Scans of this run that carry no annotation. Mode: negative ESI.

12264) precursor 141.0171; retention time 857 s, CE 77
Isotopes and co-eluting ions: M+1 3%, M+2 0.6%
59.0139 (100)

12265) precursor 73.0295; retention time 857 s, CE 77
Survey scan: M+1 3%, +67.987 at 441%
73.0296 (100), 55.3261 (5)

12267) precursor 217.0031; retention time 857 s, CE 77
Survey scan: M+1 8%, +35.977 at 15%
217.0044 (7), 174.9934 (30), 107.9268 (7), 59.0139 (100)

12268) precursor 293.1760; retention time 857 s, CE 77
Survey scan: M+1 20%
236.1049 (51), 221.1550 (100), 220.1471 (49), 96.9606 (8)

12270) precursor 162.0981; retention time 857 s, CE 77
149.3717 (24), 125.6970 (22), 119.0730 (32), 116.2977 (20), 97.4983 (24), 86.8411 (24), 66.6146 (22), 43.4506 (24), 42.0180 (100)

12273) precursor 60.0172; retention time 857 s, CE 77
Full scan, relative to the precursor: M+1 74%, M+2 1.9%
60.0173 (100)

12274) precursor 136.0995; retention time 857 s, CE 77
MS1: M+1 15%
136.0996 (100), 91.0508 (5), 84.8779 (3), 56.0817 (3)

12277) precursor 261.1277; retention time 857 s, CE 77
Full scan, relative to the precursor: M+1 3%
179.1246 (36), 179.1072 (7), 162.0988 (7), 136.0997 (100), 79.9284 (6)

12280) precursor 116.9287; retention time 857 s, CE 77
116.9288 (100), 99.9259 (41), 73.0296 (49)

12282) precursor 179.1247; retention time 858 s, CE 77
179.1246 (8), 136.0996 (100), 42.0180 (5)

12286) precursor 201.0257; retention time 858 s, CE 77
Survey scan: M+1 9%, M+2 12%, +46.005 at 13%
201.0253 (7), 87.5225 (7), 59.0140 (100)

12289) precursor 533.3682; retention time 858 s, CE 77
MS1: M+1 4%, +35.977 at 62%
462.3935 (35), 179.1248 (100), 173.1047 (58), 155.0855 (33), 136.0998 (83), 131.0838 (56)

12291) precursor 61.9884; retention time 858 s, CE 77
61.9885 (100), 45.9935 (7)

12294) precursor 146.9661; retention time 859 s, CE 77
129.0199 (4), 61.9884 (100)

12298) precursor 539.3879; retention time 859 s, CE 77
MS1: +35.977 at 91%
527.6778 (27), 421.0120 (22), 179.1245 (100), 136.1001 (57)

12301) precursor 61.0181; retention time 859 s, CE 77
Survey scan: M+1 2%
61.0181 (100)

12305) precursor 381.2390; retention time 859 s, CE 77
179.1247 (50), 171.9642 (7), 171.9456 (7), 162.0988 (7), 136.0997 (100), 117.9271 (7), 56.9240 (8), 56.9203 (6)

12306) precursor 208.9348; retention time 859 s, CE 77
130.8450 (100)

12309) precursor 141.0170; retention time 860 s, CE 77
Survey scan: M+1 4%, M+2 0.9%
59.0139 (100)

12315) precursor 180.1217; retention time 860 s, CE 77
137.0968 (74), 136.0998 (100), 42.2028 (32)

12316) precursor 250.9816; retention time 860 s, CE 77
191.0059 (94), 162.0212 (90), 149.8376 (100), 64.9184 (91)

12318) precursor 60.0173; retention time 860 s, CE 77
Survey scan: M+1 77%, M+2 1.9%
60.0173 (100)

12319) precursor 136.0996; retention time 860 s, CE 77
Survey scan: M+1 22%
136.0995 (100), 96.6811 (4), 76.4454 (4), 74.2403 (3), 55.1833 (4), 53.8410 (4)

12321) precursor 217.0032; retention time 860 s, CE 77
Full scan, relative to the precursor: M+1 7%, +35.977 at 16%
217.0043 (11), 174.9926 (29), 124.0524 (5), 109.9103 (5), 59.0139 (100)

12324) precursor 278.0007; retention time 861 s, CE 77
248.4610 (77), 206.4513 (100), 162.4976 (76), 113.3662 (74), 63.5691 (80)

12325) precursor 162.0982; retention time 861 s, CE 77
148.1095 (31), 137.8369 (34), 120.3478 (28), 53.6197 (28), 52.4051 (30), 42.0179 (100)

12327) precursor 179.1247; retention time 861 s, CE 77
179.1249 (8), 136.0996 (100), 42.0179 (5)

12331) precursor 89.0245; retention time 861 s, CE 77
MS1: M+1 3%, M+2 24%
89.0245 (100), 43.0190 (35)

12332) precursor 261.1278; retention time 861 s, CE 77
179.1246 (32), 136.0995 (100), 132.4037 (7), 132.1883 (7), 94.4568 (8), 91.7268 (6), 70.7782 (7)

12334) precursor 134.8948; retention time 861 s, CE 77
134.8947 (100), 133.0497 (5), 105.1301 (7), 105.1216 (5), 103.0698 (5), 99.9258 (14)

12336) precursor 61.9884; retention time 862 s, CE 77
61.9885 (100), 45.9935 (7)

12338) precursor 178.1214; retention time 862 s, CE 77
174.8668 (7), 172.0464 (8), 136.1000 (24), 135.0962 (100), 127.8586 (8), 78.9967 (7), 72.9911 (8), 42.0180 (10)

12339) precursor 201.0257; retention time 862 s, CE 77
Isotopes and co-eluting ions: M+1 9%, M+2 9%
157.0359 (7), 111.8848 (6), 88.9367 (6), 59.0139 (100)

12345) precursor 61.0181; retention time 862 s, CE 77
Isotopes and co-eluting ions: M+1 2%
61.0181 (100)

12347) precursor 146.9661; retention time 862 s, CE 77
61.9885 (100)

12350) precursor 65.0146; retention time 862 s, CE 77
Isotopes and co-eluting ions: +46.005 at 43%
65.0146 (100), 52.9211 (5)

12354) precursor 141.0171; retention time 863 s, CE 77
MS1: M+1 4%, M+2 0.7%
59.0139 (100)

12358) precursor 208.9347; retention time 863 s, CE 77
180.3759 (78), 157.2495 (97), 95.5473 (100), 78.5577 (82)

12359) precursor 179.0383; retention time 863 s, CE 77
136.0996 (100), 42.0180 (6)

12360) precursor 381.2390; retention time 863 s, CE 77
275.7727 (11), 179.1250 (46), 136.1000 (100), 100.8527 (11)

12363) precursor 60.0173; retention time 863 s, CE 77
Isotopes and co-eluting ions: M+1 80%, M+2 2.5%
60.0173 (100)

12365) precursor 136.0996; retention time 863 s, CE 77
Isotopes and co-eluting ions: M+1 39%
136.0994 (100), 114.2624 (6), 105.1187 (6), 65.3985 (7), 41.2572 (7)

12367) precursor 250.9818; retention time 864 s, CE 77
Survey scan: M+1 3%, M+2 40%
238.8806 (81), 154.0268 (83), 96.8871 (94), 72.1233 (100), 69.1524 (80), 60.6004 (82), 60.5025 (85), 57.5565 (93)

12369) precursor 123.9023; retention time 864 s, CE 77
123.9023 (100), 48.1319 (12)

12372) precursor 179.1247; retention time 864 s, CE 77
179.1247 (8), 136.0996 (100), 42.0179 (5)

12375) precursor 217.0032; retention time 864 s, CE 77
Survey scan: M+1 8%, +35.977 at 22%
217.0037 (7), 174.9927 (27), 124.8689 (6), 70.9957 (5), 59.0139 (100)

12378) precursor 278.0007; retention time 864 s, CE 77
95.9177 (59), 73.6930 (62), 61.9887 (100)

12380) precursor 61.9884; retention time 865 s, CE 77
61.9885 (100), 45.9935 (7)

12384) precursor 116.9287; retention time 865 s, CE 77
116.9288 (100), 99.9262 (38), 96.4758 (3), 94.6947 (3), 78.8157 (3), 73.0297 (17), 50.3736 (3), 40.9016 (3), 40.8991 (3)

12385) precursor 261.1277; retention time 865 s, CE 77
240.6717 (9), 227.2729 (8), 179.1250 (35), 166.5000 (9), 136.0996 (100), 78.8391 (8), 62.6848 (9)

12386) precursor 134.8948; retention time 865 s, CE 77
134.8949 (100), 103.9252 (4), 99.9262 (15)

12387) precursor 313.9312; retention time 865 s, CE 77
171.0636 (21), 165.9169 (19), 65.8976 (20), 61.9886 (100)

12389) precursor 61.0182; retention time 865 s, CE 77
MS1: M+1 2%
61.0182 (100)

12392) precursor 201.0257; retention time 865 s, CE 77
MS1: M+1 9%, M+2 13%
201.0268 (5), 157.0358 (8), 100.1212 (5), 59.0139 (100)

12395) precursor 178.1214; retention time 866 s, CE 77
144.8190 (15), 136.1002 (33), 135.0960 (100), 92.0964 (16)

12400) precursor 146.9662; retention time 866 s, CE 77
61.9885 (100), 45.9936 (5)

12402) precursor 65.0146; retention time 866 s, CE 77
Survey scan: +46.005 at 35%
65.0147 (100), 40.5653 (6)

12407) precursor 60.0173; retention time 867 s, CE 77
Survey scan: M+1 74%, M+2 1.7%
60.0173 (100)

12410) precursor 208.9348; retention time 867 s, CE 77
188.7641 (87), 177.3924 (84), 166.6682 (87), 157.6610 (92), 111.4091 (91), 96.2292 (89), 95.4044 (87), 78.3922 (84), 75.3892 (100), 62.7558 (90)

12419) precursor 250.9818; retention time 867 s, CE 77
187.6637 (100), 168.7794 (94), 108.8744 (79), 96.4222 (77), 61.8277 (69)

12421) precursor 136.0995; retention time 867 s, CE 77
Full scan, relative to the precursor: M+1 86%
136.0997 (100), 100.9267 (12), 83.9478 (12)

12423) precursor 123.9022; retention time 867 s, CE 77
123.9020 (100), 88.1697 (10), 85.2701 (10), 58.3978 (9), 54.9967 (10)

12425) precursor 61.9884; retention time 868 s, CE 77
61.9885 (100), 45.9935 (6)

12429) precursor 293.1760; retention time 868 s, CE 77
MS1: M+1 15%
236.1057 (52), 221.1553 (100), 220.1470 (50), 179.5451 (8), 130.5379 (7), 85.2188 (7), 83.2155 (7)

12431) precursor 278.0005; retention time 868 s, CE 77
218.9342 (98), 111.9866 (100), 66.6229 (89)

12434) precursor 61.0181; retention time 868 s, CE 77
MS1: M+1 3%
61.0181 (100), 60.9932 (1)

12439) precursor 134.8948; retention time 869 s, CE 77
134.8949 (100), 104.1865 (3), 99.9259 (12), 74.3548 (3), 64.7339 (3), 49.5791 (3), 43.5089 (3), 42.7776 (2), 41.4512 (2)

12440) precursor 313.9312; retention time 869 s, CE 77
72.3163 (21), 61.9886 (100), 57.5721 (18), 54.2267 (19)

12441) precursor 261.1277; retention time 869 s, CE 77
208.4336 (13), 201.6432 (12), 179.1249 (32), 158.4786 (12), 136.0995 (100), 72.5367 (14), 62.1993 (14), 55.3677 (12)

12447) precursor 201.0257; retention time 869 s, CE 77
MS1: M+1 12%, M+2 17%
157.8034 (5), 94.4307 (5), 70.1021 (5), 59.0139 (100)

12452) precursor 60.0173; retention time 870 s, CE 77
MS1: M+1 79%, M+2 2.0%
60.0173 (100)

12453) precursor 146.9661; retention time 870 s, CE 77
61.9885 (100)

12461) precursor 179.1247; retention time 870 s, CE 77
179.1249 (7), 136.0996 (100), 42.0179 (5)

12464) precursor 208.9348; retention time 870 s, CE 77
62.2375 (83), 48.6773 (100)

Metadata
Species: Escherichia coli
Mass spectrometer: Thermo Orbitrap Exploris 240
Strain: clinical isolate
Material: bacterial cell pellet
Treatment: untreated growth control
Time: 0 h
Study: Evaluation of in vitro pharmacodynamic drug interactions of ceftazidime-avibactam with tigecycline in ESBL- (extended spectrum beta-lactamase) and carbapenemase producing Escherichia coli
